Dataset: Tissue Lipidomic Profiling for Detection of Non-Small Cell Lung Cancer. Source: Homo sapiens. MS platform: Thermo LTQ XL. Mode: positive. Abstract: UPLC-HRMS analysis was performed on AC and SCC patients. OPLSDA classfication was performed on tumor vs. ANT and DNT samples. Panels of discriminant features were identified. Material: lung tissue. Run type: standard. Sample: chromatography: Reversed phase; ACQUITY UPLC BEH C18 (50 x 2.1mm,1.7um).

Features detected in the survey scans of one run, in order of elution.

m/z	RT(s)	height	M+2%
611.167	116	3.3e5	47
517.434	116	2.7e5	-
495.452	116	2.1e5	-
157.122	116	9.3e4	-
447.118	116	9.0e4	-
327.253	116	8.2e4	-
274.105	116	8.0e4	-
185.092	116	7.9e4	-
165.113	116	6.6e4	-
428.385	117	5.0e5	-
186.185	117	1.3e5	-
213.160	117	1.2e5	-
155.082	117	1.1e5	-
139.018	117	1.0e5	-
222.020	117	9.5e4	-
293.990	117	9.2e4	-
828.619	117	8.3e4	-
128.071	117	7.4e4	-
257.099	119	3.4e5	-
173.080	119	1.1e5	-
345.079	119	1.1e5	-
294.243	119	9.4e4	-
312.166	119	8.9e4	-
172.097	119	7.5e4	-
505.422	120	1.8e5	-
450.379	120	1.7e5	-
365.277	120	1.3e5	-
116.082	120	1.1e5	-
166.086	120	1.1e5	-
167.107	120	1.0e5	-
167.082	120	9.2e4	-
306.116	120	8.8e4	-
147.984	120	8.5e4	-
183.092	120	8.4e4	-
386.399	120	7.1e4	-
471.309	121	3.3e5	-
579.510	121	2.2e5	-
206.046	121	2.1e5	-
415.342	121	2.0e5	-
771.617	121	1.1e5	-
123.092	121	1.1e5	-
199.075	121	9.2e4	-
668.421	121	8.3e4	-
232.034	121	8.3e4	-
750.563	121	7.9e4	-
365.082	121	7.6e4	-
459.416	122	2.8e5	-
143.040	122	1.5e5	-
131.162	122	1.2e5	-
229.227	122	9.8e4	-
239.200	122	9.7e4	-
145.050	122	9.7e4	-
156.102	122	8.4e4	-
288.922	122	8.0e4	-
444.424	123	2.6e5	-
166.097	123	1.8e5	-
291.272	123	8.6e4	-
136.112	123	8.3e4	-
120.056	123	8.0e4	-
115.087	123	7.5e4	-
268.227	123	7.4e4	-
133.101	123	7.2e4	-
190.979	125	1.3e5	-
379.301	125	8.2e4	-
253.050	125	8.1e4	-
137.096	125	7.2e4	-
680.424	126	8.0e4	-
284.228	127	1.2e5	-
141.066	127	1.1e5	-
406.294	127	9.8e4	-
168.016	127	7.7e4	-
467.457	128	2.8e5	-
971.564	128	1.9e5	-
364.342	128	8.9e4	-
955.590	129	1.8e5	-
489.439	129	1.5e5	-
950.634	129	1.4e5	-
422.326	129	1.3e5	-
578.440	129	1.0e5	-
283.263	129	9.9e4	-
448.304	129	9.9e4	-
409.312	129	8.8e4	-
252.189	129	7.7e4	-
507.272	130	1.0e5	-
175.098	130	9.5e4	-
358.308	132	3.6e5	-
429.240	132	1.4e5	-
110.072	132	1.3e5	-
298.311	132	1.1e5	-
601.588	132	9.8e4	-
293.990	132	8.9e4	-
300.290	132	8.4e4	-
671.645	133	2.2e5	-
459.416	133	2.1e5	-
226.217	133	1.1e5	-
409.339	133	1.1e5	-
408.368	133	8.7e4	-
320.288	133	8.6e4	-
223.169	133	8.4e4	-
312.166	133	8.1e4	-
272.222	134	4.1e5	-
254.211	134	1.8e5	-
278.209	134	1.8e5	-
371.316	134	1.4e5	-
396.259	134	1.3e5	-
828.619	134	1.3e5	-
239.200	134	1.2e5	-
429.341	134	1.1e5	-
312.254	134	1.0e5	-
1098.679	134	9.1e4	-
443.268	135	4.1e5	-
571.362	135	4.0e5	-
746.595	135	3.8e5	-
763.566	135	3.5e5	-
587.335	135	2.2e5	-
311.164	135	1.8e5	-
511.256	135	1.3e5	-
663.453	135	1.2e5	-
314.269	135	1.1e5	-
254.248	135	1.1e5	-
123.081	135	9.8e4	-
156.138	135	9.6e4	-
145.050	135	9.1e4	-
133.101	135	7.8e4	-
182.190	135	7.1e4	-
183.102	135	6.8e4	-
741.639	136	4.2e5	-
341.305	136	2.7e5	-
681.365	136	2.7e5	-
359.316	136	2.4e5	-
770.668	136	2.3e5	-
575.301	136	1.9e5	-
312.326	136	1.7e5	-
541.352	136	1.5e5	-
437.374	136	1.2e5	-
473.266	136	1.0e5	-
236.168	136	9.0e4	-
454.373	136	8.9e4	-
120.056	136	7.2e4	-
137.025	136	6.7e4	-
684.319	138	5.0e5	-
659.266	138	4.9e5	-
652.352	138	4.5e5	-
680.387	138	2.7e5	-
706.399	138	2.4e5	-
568.192	138	1.5e5	-
294.243	138	1.4e5	-
481.331	138	1.2e5	-
163.112	138	9.8e4	-
128.071	138	9.5e4	-
212.118	138	9.4e4	-
295.227	138	9.2e4	-
229.180	138	9.1e4	-
270.279	138	8.6e4	-
137.096	138	8.5e4	-
351.270	138	7.1e4	-
173.080	139	1.4e5	-
486.293	139	1.1e5	-
285.334	139	9.3e4	-
426.321	139	9.2e4	-
600.469	139	7.9e4	-
679.363	140	3.6e5	-
453.368	140	2.2e5	-
495.488	140	1.8e5	-
441.298	140	9.9e4	-
470.440	140	9.4e4	-
276.196	140	9.2e4	-
181.988	140	8.8e4	-
288.922	140	7.6e4	-
340.394	140	6.7e4	-
101.581	140	6.3e4	-
557.561	141	3.3e5	-
406.301	141	1.1e5	-
383.077	141	1.1e5	-
414.431	141	8.1e4	-
135.055	142	1.0e5	-
363.330	142	1.0e5	-
152.107	142	8.8e4	-
483.452	143	1.5e5	-
350.326	145	1.2e5	-
519.157	145	1.2e5	-
284.228	145	1.0e5	-
137.025	145	7.8e4	-
469.436	146	2.9e5	-
472.436	146	2.0e5	-
545.525	146	1.4e5	-
345.079	146	1.1e5	-
363.310	146	8.8e4	-
139.018	146	8.3e4	-
142.086	146	8.1e4	-
461.273	146	8.1e4	-
379.302	146	7.5e4	-
227.183	147	1.1e5	-
153.066	147	8.8e4	-
146.060	147	7.0e4	-
518.173	148	3.8e5	-
215.125	148	2.8e5	-
330.306	148	1.5e5	-
178.123	148	1.4e5	-
306.300	148	1.4e5	-
